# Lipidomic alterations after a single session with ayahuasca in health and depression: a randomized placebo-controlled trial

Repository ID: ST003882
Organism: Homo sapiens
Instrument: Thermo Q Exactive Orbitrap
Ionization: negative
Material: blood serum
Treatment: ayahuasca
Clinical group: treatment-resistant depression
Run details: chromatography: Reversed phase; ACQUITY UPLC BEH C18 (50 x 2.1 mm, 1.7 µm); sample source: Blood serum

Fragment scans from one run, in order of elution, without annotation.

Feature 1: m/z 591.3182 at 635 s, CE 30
|Ion m/z|rel_int|
|---|---|
|59.0138|43|
|61.9883|71|
|68.9957|360|
|112.9856|999|
|226.9866|50|
|465.2527|32|

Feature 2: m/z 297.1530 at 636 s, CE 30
|Ion m/z|rel_int|
|---|---|
|59.0138|394|
|174.9923|201|
|217.0028|999|
|297.1529|208|

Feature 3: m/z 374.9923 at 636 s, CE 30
|Ion m/z|rel_int|
|---|---|
|59.0138|325|
|174.9923|200|
|217.0028|999|
|218.0062|79|
|232.9246|31|
|274.8809|99|
|292.8918|67|
|314.8732|150|
|315.8725|36|
|374.9915|39|

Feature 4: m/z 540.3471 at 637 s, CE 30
|Ion m/z|rel_int|
|---|---|
|59.0138|753|
|60.0171|42|
|61.9883|999|
|149.0098|22|
|217.0023|28|
|388.2789|21|
|478.3275|109|
|479.3262|93|
|480.3286|27|

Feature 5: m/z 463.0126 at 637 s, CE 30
|Ion m/z|rel_int|
|---|---|
|59.0138|382|
|61.9883|98|
|141.0167|25|
|174.9925|72|
|217.0028|999|
|218.0062|72|
|299.0058|78|
|381.3767|21|
|405.2863|26|

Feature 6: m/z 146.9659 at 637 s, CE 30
|Ion m/z|rel_int|
|---|---|
|61.9883|999|

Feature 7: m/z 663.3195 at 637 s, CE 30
|Ion m/z|rel_int|
|---|---|
|59.0138|286|
|61.9883|740|
|141.0169|91|
|255.1955|87|
|255.2328|999|
|256.2362|250|
|274.8834|85|
|299.0263|154|
|537.2932|135|
|627.3450|115|

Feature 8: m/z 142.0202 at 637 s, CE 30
|Ion m/z|rel_int|
|---|---|
|59.0138|999|
|60.0171|26|

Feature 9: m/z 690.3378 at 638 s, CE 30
|Ion m/z|rel_int|
|---|---|
|61.9883|999|
|283.2642|98|
|299.0262|65|
|300.0269|63|
|301.0252|63|
|538.2950|74|
|539.2916|76|
|540.2945|29|
|628.3452|44|
|629.3416|48|

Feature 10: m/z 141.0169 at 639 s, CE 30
|Ion m/z|rel_int|
|---|---|
|59.0138|999|
|60.0171|27|

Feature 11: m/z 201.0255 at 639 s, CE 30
|Ion m/z|rel_int|
|---|---|
|59.0138|999|
|157.0355|79|
|159.0146|35|
|174.9923|53|
|199.1704|39|
|201.0253|178|

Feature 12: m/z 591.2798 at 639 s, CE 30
|Ion m/z|rel_int|
|---|---|
|59.0138|62|
|61.9883|96|
|68.9957|357|
|112.9856|999|
|113.9889|23|
|226.9866|73|
|465.2523|37|
|555.3012|28|

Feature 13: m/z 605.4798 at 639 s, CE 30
|Ion m/z|rel_int|
|---|---|
|59.0138|999|
|61.9883|44|
|124.9912|32|
|199.1703|23|
|217.0030|23|
|221.1544|44|

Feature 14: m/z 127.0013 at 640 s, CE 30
|Ion m/z|rel_int|
|---|---|
|59.0138|540|
|68.9957|34|
|79.9573|33|
|83.0503|41|
|96.9600|999|
|98.9558|130|
|98.9641|20|
|124.9913|561|

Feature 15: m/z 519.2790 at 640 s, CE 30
|Ion m/z|rel_int|
|---|---|
|59.0138|47|
|61.9883|54|
|68.9957|358|
|112.9856|999|
|113.9889|21|
|154.9471|29|
|459.3279|29|

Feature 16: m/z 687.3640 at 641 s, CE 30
|Ion m/z|rel_int|
|---|---|
|61.9883|173|
|208.9760|195|
|282.9951|369|
|299.0262|999|
|300.0266|230|
|521.2612|152|
|537.2923|823|
|538.2940|378|
|627.3424|521|
|628.3441|328|

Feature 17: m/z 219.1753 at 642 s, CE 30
|Ion m/z|rel_int|
|---|---|
|59.0138|965|
|60.0171|113|
|61.9883|282|
|132.9816|24|
|174.9923|362|
|175.9958|115|
|176.9970|23|
|178.9850|59|
|217.0028|198|
|219.1752|999|

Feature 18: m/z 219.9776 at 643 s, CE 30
|Ion m/z|rel_int|
|---|---|
|59.0138|999|
|60.0171|192|
|61.0181|84|
|61.9883|775|
|174.9925|105|
|175.9959|165|
|176.9861|31|
|176.9971|56|
|178.9852|246|
|218.0062|153|

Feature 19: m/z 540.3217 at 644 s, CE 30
|Ion m/z|rel_int|
|---|---|
|59.0138|798|
|60.0171|44|
|61.9883|999|
|149.0091|21|
|217.0025|37|
|478.3286|112|
|479.3261|105|
|480.3260|33|

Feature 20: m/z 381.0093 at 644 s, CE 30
|Ion m/z|rel_int|
|---|---|
|59.0137|179|
|61.9883|90|
|174.9923|120|
|217.0028|999|
|218.0063|77|
|283.2642|85|
|284.2672|27|
|297.1527|26|
|299.2589|21|

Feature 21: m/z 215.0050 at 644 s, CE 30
|Ion m/z|rel_int|
|---|---|
|59.0138|999|
|91.9179|40|
|132.9817|23|
|154.9474|273|
|155.9476|25|
|172.9581|25|
|174.9923|533|
|213.1860|28|

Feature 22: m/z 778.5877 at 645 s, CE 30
|Ion m/z|rel_int|
|---|---|
|59.0138|313|
|61.9883|999|
|388.2782|25|
|389.2536|94|
|390.2563|30|
|716.5948|88|
|717.5915|89|
|718.5913|39|

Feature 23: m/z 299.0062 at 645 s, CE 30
|Ion m/z|rel_int|
|---|---|
|59.0138|533|
|174.9923|226|
|217.0028|999|
|218.0064|86|
|297.1530|81|
|297.2428|33|

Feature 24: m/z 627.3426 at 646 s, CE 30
|Ion m/z|rel_int|
|---|---|
|59.0138|477|
|61.9883|441|
|208.9761|245|
|217.0030|239|
|282.9951|499|
|299.0269|999|
|300.0273|219|
|537.2925|766|
|538.2945|415|
|627.3412|225|

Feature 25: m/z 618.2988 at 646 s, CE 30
|Ion m/z|rel_int|
|---|---|
|59.0138|42|
|61.9883|999|
|112.9857|23|
|226.9869|74|
|227.9870|47|
|228.9836|49|
|466.2550|47|
|467.2533|41|
|556.3043|20|
|557.3027|26|

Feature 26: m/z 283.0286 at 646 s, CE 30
|Ion m/z|rel_int|
|---|---|
|59.0138|612|
|124.9913|55|
|157.0359|40|
|174.9926|62|
|201.0254|999|
|202.0270|219|
|202.9871|237|
|203.0222|66|
|217.0028|105|
|281.2484|159|

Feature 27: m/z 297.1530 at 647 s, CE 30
|Ion m/z|rel_int|
|---|---|
|59.0138|428|
|154.9473|23|
|174.9923|224|
|217.0028|999|
|297.1528|297|

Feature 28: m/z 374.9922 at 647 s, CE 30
|Ion m/z|rel_int|
|---|---|
|59.0138|340|
|174.9923|184|
|217.0028|999|
|218.0062|67|
|226.9868|29|
|274.8807|80|
|292.8918|54|
|314.8733|120|
|315.8726|29|
|374.9916|33|

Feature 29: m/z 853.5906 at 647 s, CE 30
|Ion m/z|rel_int|
|---|---|
|61.9883|168|
|92.9281|27|
|447.2447|40|
|465.2529|999|
|466.2548|328|
|467.2518|45|
|793.5681|153|
|794.5707|105|

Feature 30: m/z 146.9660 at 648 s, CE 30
|Ion m/z|rel_int|
|---|---|
|59.0138|23|
|61.9883|999|

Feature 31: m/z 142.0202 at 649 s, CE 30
|Ion m/z|rel_int|
|---|---|
|59.0138|999|
|60.0171|29|

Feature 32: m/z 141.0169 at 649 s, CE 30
|Ion m/z|rel_int|
|---|---|
|59.0138|999|
|60.0172|25|

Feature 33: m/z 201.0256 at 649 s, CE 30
|Ion m/z|rel_int|
|---|---|
|59.0138|999|
|60.0172|21|
|157.0354|71|
|159.0149|41|
|174.9923|49|
|199.1703|42|
|201.0255|171|

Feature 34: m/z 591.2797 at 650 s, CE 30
|Ion m/z|rel_int|
|---|---|
|59.0138|94|
|61.9883|180|
|68.9957|359|
|112.9856|999|
|141.0172|21|
|226.9867|50|
|465.2534|25|
|555.3019|22|

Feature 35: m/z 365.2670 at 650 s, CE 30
|Ion m/z|rel_int|
|---|---|
|59.0131|288|
|61.9876|100|
|201.0255|221|
|202.9873|316|
|217.0029|247|
|227.2013|92|
|283.2642|999|
|284.2675|201|
|292.8915|78|
|365.2676|203|

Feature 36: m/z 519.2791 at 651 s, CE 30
|Ion m/z|rel_int|
|---|---|
|59.0138|40|
|61.9883|64|
|68.9957|364|
|112.9856|999|
|113.9890|20|
|154.9474|21|

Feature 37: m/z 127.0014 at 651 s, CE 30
|Ion m/z|rel_int|
|---|---|
|59.0138|348|
|68.9957|37|
|79.9573|42|
|83.0502|34|
|96.9601|999|
|98.9559|132|
|98.9642|25|
|124.9913|550|

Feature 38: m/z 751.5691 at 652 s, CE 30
|Ion m/z|rel_int|
|---|---|
|57.0343|38|
|59.0138|498|
|61.9883|999|
|92.9279|53|
|111.0814|38|
|124.9916|110|
|141.0169|43|
|690.3120|46|
|731.6895|37|
|749.7231|44|

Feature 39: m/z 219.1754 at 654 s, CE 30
|Ion m/z|rel_int|
|---|---|
|59.0138|988|
|60.0171|107|
|61.0180|30|
|61.9883|297|
|132.9821|24|
|174.9924|365|
|175.9959|116|
|178.9852|61|
|217.0029|211|
|219.1752|999|

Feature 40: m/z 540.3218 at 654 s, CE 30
|Ion m/z|rel_int|
|---|---|
|59.0138|755|
|60.0171|45|
|61.9883|999|
|217.0030|92|
|374.9915|34|
|478.3277|100|
|479.3266|92|
|480.3249|33|

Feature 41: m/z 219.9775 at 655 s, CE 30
|Ion m/z|rel_int|
|---|---|
|59.0138|999|
|60.0171|173|
|61.0182|68|
|61.9883|840|
|174.9922|99|
|175.9958|163|
|176.9993|56|
|178.9852|229|
|218.0061|175|
|219.9772|21|

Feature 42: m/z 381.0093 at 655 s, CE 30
|Ion m/z|rel_int|
|---|---|
|59.0137|164|
|61.9883|81|
|174.9923|103|
|217.0028|999|
|218.0063|70|
|283.2641|87|
|284.2674|27|
|297.1530|36|
|299.2590|34|

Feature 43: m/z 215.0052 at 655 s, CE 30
|Ion m/z|rel_int|
|---|---|
|59.0138|999|
|154.9473|239|
|174.9923|494|
|196.9944|22|
|213.1493|24|
|215.0074|24|

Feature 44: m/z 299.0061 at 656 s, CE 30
|Ion m/z|rel_int|
|---|---|
|59.0138|552|
|174.9923|236|
|217.0028|999|
|218.0064|72|
|297.1527|109|
|297.2436|34|

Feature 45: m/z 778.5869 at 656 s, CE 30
|Ion m/z|rel_int|
|---|---|
|59.0138|301|
|61.9883|999|
|387.2760|20|
|388.2773|25|
|389.2534|96|
|390.2563|35|
|716.5939|86|
|717.5920|92|
|718.5902|43|

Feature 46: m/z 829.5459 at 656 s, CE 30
|Ion m/z|rel_int|
|---|---|
|59.0138|37|
|61.9883|191|
|68.9957|364|
|112.9856|999|
|465.2530|184|
|466.2556|52|
|793.5673|55|
|794.5730|29|

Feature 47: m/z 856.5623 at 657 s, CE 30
|Ion m/z|rel_int|
|---|---|
|61.9883|999|
|141.0169|44|
|465.2527|179|
|466.2550|240|
|467.2531|161|
|468.2531|49|
|794.5716|56|
|795.5698|50|
|796.5739|25|

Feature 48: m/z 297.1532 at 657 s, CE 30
|Ion m/z|rel_int|
|---|---|
|59.0138|425|
|154.9469|28|
|174.9922|239|
|183.0118|30|
|217.0028|999|
|297.1528|373|

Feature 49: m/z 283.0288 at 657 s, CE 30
|Ion m/z|rel_int|
|---|---|
|59.0138|593|
|91.9163|65|
|118.9693|63|
|124.9917|77|
|174.9923|68|
|201.0254|999|
|202.0269|209|
|202.9873|170|
|217.0037|89|
|281.2485|214|

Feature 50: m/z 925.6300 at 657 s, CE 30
|Ion m/z|rel_int|
|---|---|
|141.0169|99|
|447.2424|75|
|521.2617|220|
|522.2625|94|
|537.2925|999|
|538.2938|426|
|775.5601|197|
|776.5598|138|
|865.6086|310|
|866.6115|227|

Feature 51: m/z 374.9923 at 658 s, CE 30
|Ion m/z|rel_int|
|---|---|
|59.0138|349|
|61.9883|39|
|87.0087|26|
|174.9923|187|
|217.0028|999|
|218.0061|79|
|274.8810|49|
|292.8923|32|
|314.8733|79|
|374.9921|38|

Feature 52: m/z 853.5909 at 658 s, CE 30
|Ion m/z|rel_int|
|---|---|
|61.9883|75|
|447.2431|52|
|465.2527|999|
|466.2547|333|
|467.2520|51|
|793.5691|181|
|794.5715|123|
|795.5715|25|

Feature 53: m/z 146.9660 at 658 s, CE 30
|Ion m/z|rel_int|
|---|---|
|59.0138|28|
|61.9883|999|

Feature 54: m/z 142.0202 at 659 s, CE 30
|Ion m/z|rel_int|
|---|---|
|59.0138|999|
|60.0171|29|

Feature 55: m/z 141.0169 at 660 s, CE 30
|Ion m/z|rel_int|
|---|---|
|59.0138|999|
|60.0172|26|

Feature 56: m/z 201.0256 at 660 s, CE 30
|Ion m/z|rel_int|
|---|---|
|59.0138|999|
|125.0973|24|
|157.0356|79|
|159.0148|50|
|174.9921|46|
|199.1702|66|
|201.0254|190|

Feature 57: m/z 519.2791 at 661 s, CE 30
|Ion m/z|rel_int|
|---|---|
|59.0138|91|
|61.9883|123|
|68.9957|365|
|97.0657|24|
|112.9856|999|
|154.9470|23|
|192.9585|29|
|217.0029|27|
|423.4223|32|
|459.3292|28|

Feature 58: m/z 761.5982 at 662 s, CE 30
|Ion m/z|rel_int|
|---|---|
|59.0138|461|
|61.9883|999|
|89.0427|122|
|283.2641|463|
|389.2540|118|
|405.2848|161|
|609.3297|81|
|610.3315|86|
|715.5943|188|
|716.5942|127|

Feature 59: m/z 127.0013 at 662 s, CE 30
|Ion m/z|rel_int|
|---|---|
|59.0138|229|
|68.9956|23|
|79.9573|47|
|83.0502|29|
|96.9600|999|
|98.9559|124|
|98.9642|23|
|124.9913|571|

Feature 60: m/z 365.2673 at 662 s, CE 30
|Ion m/z|rel_int|
|---|---|
|59.0129|272|
|61.9874|99|
|118.9695|63|
|201.0256|175|
|202.9873|193|
|217.0028|180|
|227.2015|105|
|283.2642|999|
|284.2677|199|
|365.2683|199|

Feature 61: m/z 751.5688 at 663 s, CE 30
|Ion m/z|rel_int|
|---|---|
|59.0138|407|
|61.9883|999|
|87.0086|27|
|92.9278|37|
|112.9857|27|
|113.0605|28|
|119.9468|27|
|124.9914|79|
|141.0167|39|
|692.6581|33|

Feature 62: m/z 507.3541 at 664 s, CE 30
|Ion m/z|rel_int|
|---|---|
|59.0138|999|
|60.0172|21|
|61.9883|94|
|405.2859|82|
|406.2883|30|
|447.3333|75|
|448.3355|29|

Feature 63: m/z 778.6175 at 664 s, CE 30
|Ion m/z|rel_int|
|---|---|
|59.0138|303|
|61.9883|999|
|387.2759|24|
|388.2780|26|
|389.2534|102|
|390.2564|36|
|716.5938|90|
|717.5916|96|
|718.5913|40|

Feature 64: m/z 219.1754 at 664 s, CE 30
|Ion m/z|rel_int|
|---|---|
|59.0138|888|
|60.0171|118|
|61.0179|28|
|61.9883|337|
|174.9923|357|
|175.9958|104|
|176.9965|25|
|178.9855|50|
|217.0028|178|
|219.1752|999|

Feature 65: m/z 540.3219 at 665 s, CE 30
|Ion m/z|rel_int|
|---|---|
|59.0138|846|
|60.0172|51|
|61.9883|999|
|149.0098|20|
|217.0029|148|
|374.9925|57|
|389.2510|29|
|478.3280|89|
|479.3253|105|
|480.3255|29|

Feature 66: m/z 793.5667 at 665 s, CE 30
|Ion m/z|rel_int|
|---|---|
|59.0138|122|
|61.9883|182|
|255.2329|80|
|281.2486|96|
|447.2433|82|
|448.2427|24|
|465.2530|999|
|466.2548|325|
|467.2505|58|
|793.5692|104|

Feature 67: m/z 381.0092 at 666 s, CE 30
|Ion m/z|rel_int|
|---|---|
|59.0137|166|
|61.9883|69|
|174.9923|116|
|217.0027|999|
|218.0062|70|
|283.2641|89|
|284.2676|31|
|297.1528|45|
|299.2588|45|

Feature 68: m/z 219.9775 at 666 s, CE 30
|Ion m/z|rel_int|
|---|---|
|59.0138|999|
|60.0172|160|
|61.0181|79|
|61.9883|984|
|174.9920|106|
|175.9960|171|
|176.9966|59|
|178.9852|223|
|218.0061|152|
|219.9773|43|

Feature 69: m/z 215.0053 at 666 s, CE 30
|Ion m/z|rel_int|
|---|---|
|59.0138|999|
|154.9472|250|
|155.9471|23|
|172.9574|23|
|174.9924|542|
|196.9938|24|
|213.1498|37|
|213.1854|23|
|215.0076|33|

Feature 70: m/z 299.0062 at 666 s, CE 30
|Ion m/z|rel_int|
|---|---|
|59.0138|554|
|174.9923|224|
|217.0028|999|
|218.0061|73|
|297.1528|148|
|297.2431|43|

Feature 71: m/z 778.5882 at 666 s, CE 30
|Ion m/z|rel_int|
|---|---|
|59.0138|324|
|61.9883|999|
|388.2769|23|
|389.2535|102|
|390.2556|37|
|716.5939|102|
|717.5906|107|
|718.5914|41|

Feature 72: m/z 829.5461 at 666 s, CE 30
|Ion m/z|rel_int|
|---|---|
|61.9883|70|
|68.9957|368|
|112.9856|999|
|465.2530|264|
|466.2550|75|
|793.5679|64|
|794.5718|41|

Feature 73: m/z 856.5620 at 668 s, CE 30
|Ion m/z|rel_int|
|---|---|
|61.9883|999|
|141.0168|44|
|465.2531|199|
|466.2548|284|
|467.2527|195|
|468.2531|53|
|794.5720|49|
|795.5701|50|
|796.5709|23|

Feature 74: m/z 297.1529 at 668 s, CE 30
|Ion m/z|rel_int|
|---|---|
|59.0138|425|
|154.9474|23|
|174.9923|215|
|183.0116|38|
|217.0028|999|
|297.1529|510|

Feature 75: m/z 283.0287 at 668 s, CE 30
|Ion m/z|rel_int|
|---|---|
|59.0138|651|
|118.9691|73|
|124.9910|110|
|157.0354|84|
|174.9923|77|
|201.0254|999|
|202.0271|192|
|202.9883|111|
|217.0030|80|
|281.2481|197|

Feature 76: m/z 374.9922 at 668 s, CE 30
|Ion m/z|rel_int|
|---|---|
|59.0138|374|
|61.9883|47|
|87.0087|31|
|143.0712|26|
|174.9923|197|
|217.0028|999|
|218.0062|74|
|274.8809|28|
|314.8736|49|
|374.9916|32|

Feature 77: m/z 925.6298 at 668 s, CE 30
|Ion m/z|rel_int|
|---|---|
|282.9951|83|
|447.2422|83|
|521.2614|225|
|522.2623|93|
|537.2925|999|
|538.2942|418|
|775.5583|192|
|776.5604|120|
|865.6088|233|
|866.6104|185|

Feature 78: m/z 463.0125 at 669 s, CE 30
|Ion m/z|rel_int|
|---|---|
|59.0138|287|
|61.9883|131|
|97.0658|22|
|174.9924|74|
|217.0028|999|
|218.0063|76|
|299.0061|85|

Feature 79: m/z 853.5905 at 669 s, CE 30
|Ion m/z|rel_int|
|---|---|
|61.9883|36|
|447.2426|49|
|465.2528|999|
|466.2546|324|
|467.2528|47|
|793.5690|165|
|794.5716|115|
|795.5697|20|

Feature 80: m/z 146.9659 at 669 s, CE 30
|Ion m/z|rel_int|
|---|---|
|59.0138|45|
|61.9883|999|

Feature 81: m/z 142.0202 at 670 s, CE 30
|Ion m/z|rel_int|
|---|---|
|59.0138|999|
|60.0172|28|

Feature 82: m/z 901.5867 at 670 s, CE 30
|Ion m/z|rel_int|
|---|---|
|141.0169|999|
|185.0277|181|
|185.1544|109|
|521.2617|64|
|537.2930|264|
|538.2919|125|
|539.2783|64|
|775.5562|67|
|865.6107|161|
|866.6091|97|

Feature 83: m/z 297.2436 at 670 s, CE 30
|Ion m/z|rel_int|
|---|---|
|59.0138|423|
|154.9470|21|
|174.9923|212|
|183.0116|31|
|217.0028|999|
|297.2435|106|

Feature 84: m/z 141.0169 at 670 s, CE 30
|Ion m/z|rel_int|
|---|---|
|59.0138|999|
|60.0171|30|

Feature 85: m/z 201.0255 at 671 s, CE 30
|Ion m/z|rel_int|
|---|---|
|59.0138|999|
|87.0087|20|
|125.0970|37|
|157.0355|77|
|159.0149|45|
|174.9922|49|
|199.1700|61|
|201.0253|196|

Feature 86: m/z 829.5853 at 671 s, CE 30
|Ion m/z|rel_int|
|---|---|
|61.9883|50|
|68.9957|402|
|112.9855|999|
|465.2529|210|
|466.2540|58|
|793.5681|51|
|794.5720|29|

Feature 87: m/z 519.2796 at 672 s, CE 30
|Ion m/z|rel_int|
|---|---|
|57.0344|29|
|59.0138|120|
|61.9883|191|
|68.9957|349|
|97.0657|35|
|112.9856|999|
|113.0608|32|
|192.9588|59|
|217.0028|34|
|459.3300|35|

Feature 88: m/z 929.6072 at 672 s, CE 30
|Ion m/z|rel_int|
|---|---|
|213.1499|225|
|523.2602|233|
|537.2933|267|
|538.2943|479|
|539.2923|999|
|540.2915|515|
|777.5597|282|
|778.5530|216|
|867.6114|474|
|868.6138|375|

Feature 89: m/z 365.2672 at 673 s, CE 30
|Ion m/z|rel_int|
|---|---|
|59.0130|272|
|61.9875|108|
|118.9694|63|
|201.0254|184|
|202.9874|165|
|217.0029|144|
|227.2014|119|
|283.2641|999|
|284.2676|203|
|365.2684|181|

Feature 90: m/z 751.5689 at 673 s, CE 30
|Ion m/z|rel_int|
|---|---|
|53.9588|59|
|59.0138|429|
|61.9883|999|
|71.0502|49|
|91.9182|109|
|124.9911|122|
|717.9978|67|

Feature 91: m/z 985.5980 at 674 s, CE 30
|Ion m/z|rel_int|
|---|---|
|112.9856|87|
|268.9430|82|
|269.2498|63|
|507.2098|88|
|581.2283|86|
|597.2592|190|
|598.2607|80|
|925.5760|999|
|926.5779|894|
|927.5787|123|

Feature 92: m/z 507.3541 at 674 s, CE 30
|Ion m/z|rel_int|
|---|---|
|59.0138|999|
|61.9883|119|
|405.2864|74|
|406.2889|30|
|447.3334|71|
|448.3369|24|

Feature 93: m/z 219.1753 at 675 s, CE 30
|Ion m/z|rel_int|
|---|---|
|59.0138|877|
|60.0171|95|
|61.0181|26|
|61.9883|353|
|174.9923|315|
|175.9957|105|
|178.9853|47|
|217.0028|177|
|219.1752|999|

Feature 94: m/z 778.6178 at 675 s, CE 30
|Ion m/z|rel_int|
|---|---|
|59.0138|379|
|61.9883|999|
|387.2755|26|
|388.2771|30|
|389.2561|27|
|716.5939|103|
|717.5933|103|
|718.5936|44|

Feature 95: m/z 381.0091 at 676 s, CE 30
|Ion m/z|rel_int|
|---|---|
|59.0138|165|
|61.9883|69|
|174.9923|111|
|217.0028|999|
|218.0062|78|
|283.2643|84|
|284.2673|28|
|297.1532|47|
|299.2589|55|

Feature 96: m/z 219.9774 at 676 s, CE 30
|Ion m/z|rel_int|
|---|---|
|59.0138|886|
|60.0171|141|
|61.0180|62|
|61.9883|999|
|174.9926|106|
|175.9957|127|
|176.9864|26|
|178.9852|210|
|218.0059|124|
|219.9771|33|

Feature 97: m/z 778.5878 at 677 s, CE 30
|Ion m/z|rel_int|
|---|---|
|59.0138|368|
|61.9883|999|
|387.2757|24|
|388.2778|29|
|716.5934|122|
|717.5934|105|
|718.5938|43|

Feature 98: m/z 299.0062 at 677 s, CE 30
|Ion m/z|rel_int|
|---|---|
|59.0138|560|
|174.9923|246|
|183.0126|21|
|217.0027|999|
|218.0064|72|
|297.1530|182|
|297.2435|62|

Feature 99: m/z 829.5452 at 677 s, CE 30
|Ion m/z|rel_int|
|---|---|
|61.9883|25|
|68.9957|361|
|112.9856|999|
|465.2528|29|

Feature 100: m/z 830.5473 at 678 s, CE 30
|Ion m/z|rel_int|
|---|---|
|61.9883|24|
|68.9957|440|
|112.9856|999|
|113.9890|24|
|465.2527|25|

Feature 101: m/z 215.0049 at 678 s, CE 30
|Ion m/z|rel_int|
|---|---|
|59.0138|999|
|154.9472|225|
|174.9923|639|
|196.9943|25|
|213.1501|61|
|213.1842|26|
|215.0074|32|

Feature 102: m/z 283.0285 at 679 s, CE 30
|Ion m/z|rel_int|
|---|---|
|59.0138|546|
|116.9724|52|
|118.9693|53|
|124.9913|90|
|201.0253|999|
|202.0267|187|
|202.9873|127|
|217.0026|78|
|239.2017|82|
|281.2483|223|

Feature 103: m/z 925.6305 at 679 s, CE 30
|Ion m/z|rel_int|
|---|---|
|208.9764|76|
|447.2423|72|
|521.2610|222|
|522.2630|99|
|537.2925|999|
|538.2940|429|
|775.5585|217|
|776.5611|138|
|865.6091|327|
|866.6107|258|

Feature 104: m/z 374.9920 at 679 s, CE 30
|Ion m/z|rel_int|
|---|---|
|59.0138|398|
|61.9883|56|
|87.0087|35|
|143.0712|29|
|174.9923|181|
|217.0028|999|
|218.0062|77|
|293.1772|23|
|314.8726|24|
|374.9914|32|

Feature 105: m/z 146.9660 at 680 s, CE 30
|Ion m/z|rel_int|
|---|---|
|59.0138|43|
|61.9883|999|
|83.0502|22|

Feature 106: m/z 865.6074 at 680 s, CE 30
|Ion m/z|rel_int|
|---|---|
|61.9883|269|
|282.9948|81|
|447.2419|95|
|521.2617|199|
|522.2621|91|
|537.2926|999|
|538.2946|398|
|775.5579|262|
|776.5604|177|
|865.6118|203|

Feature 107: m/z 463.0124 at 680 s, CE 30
|Ion m/z|rel_int|
|---|---|
|57.0345|22|
|59.0138|252|
|61.9883|167|
|97.0661|22|
|113.0607|23|
|174.9924|65|
|217.0028|999|
|218.0063|76|
|297.1530|26|
|299.0059|76|

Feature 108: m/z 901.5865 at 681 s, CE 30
|Ion m/z|rel_int|
|---|---|
|112.9853|111|
|141.0169|999|
|185.0278|485|
|185.1544|210|
|521.2614|138|
|537.2927|533|
|538.2958|204|
|775.5605|177|
|865.6107|309|
|866.6116|179|

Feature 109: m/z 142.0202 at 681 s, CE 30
|Ion m/z|rel_int|
|---|---|
|59.0138|999|
|60.0171|30|

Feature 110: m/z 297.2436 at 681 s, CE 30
|Ion m/z|rel_int|
|---|---|
|59.0138|434|
|174.9923|208|
|183.0117|36|
|217.0028|999|
|297.2433|141|

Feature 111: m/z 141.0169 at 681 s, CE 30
|Ion m/z|rel_int|
|---|---|
|59.0138|999|
|60.0171|27|

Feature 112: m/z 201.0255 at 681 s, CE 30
|Ion m/z|rel_int|
|---|---|
|59.0138|999|
|60.0170|23|
|87.0086|31|
|125.0971|45|
|155.1077|22|
|157.0355|75|
|159.0147|42|
|174.9926|32|
|199.1703|90|
|201.0254|202|

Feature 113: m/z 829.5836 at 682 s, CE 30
|Ion m/z|rel_int|
|---|---|
|61.9882|21|
|68.9957|394|
|112.9856|999|

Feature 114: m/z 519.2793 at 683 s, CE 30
|Ion m/z|rel_int|
|---|---|
|57.0345|25|
|59.0138|113|
|61.9883|223|
|68.9957|341|
|97.0658|30|
|112.9856|999|
|113.0607|31|
|192.9585|68|
|217.0032|29|
|459.3286|37|

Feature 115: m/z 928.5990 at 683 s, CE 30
|Ion m/z|rel_int|
|---|---|
|522.2629|248|
|537.2924|571|
|538.2941|999|
|539.2925|814|
|540.2930|243|
|776.5624|254|
|777.5592|261|
|866.6100|388|
|867.6100|448|
|868.6161|225|

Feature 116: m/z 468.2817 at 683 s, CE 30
|Ion m/z|rel_int|
|---|---|
|59.0138|600|
|60.0171|48|
|61.9883|999|
|141.0170|38|
|311.1692|32|
|406.2882|75|
|407.2859|56|

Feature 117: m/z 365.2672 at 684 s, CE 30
|Ion m/z|rel_int|
|---|---|
|59.0130|280|
|61.9874|120|
|124.9913|60|
|201.0254|207|
|202.9875|115|
|217.0030|144|
|227.2016|153|
|283.2641|999|
|284.2674|197|
|365.2683|194|

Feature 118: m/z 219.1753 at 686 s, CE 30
|Ion m/z|rel_int|
|---|---|
|59.0138|879|
|60.0171|105|
|61.0180|25|
|61.9883|416|
|174.9923|333|
|175.9958|95|
|178.9851|47|
|217.0028|178|
|219.1752|999|
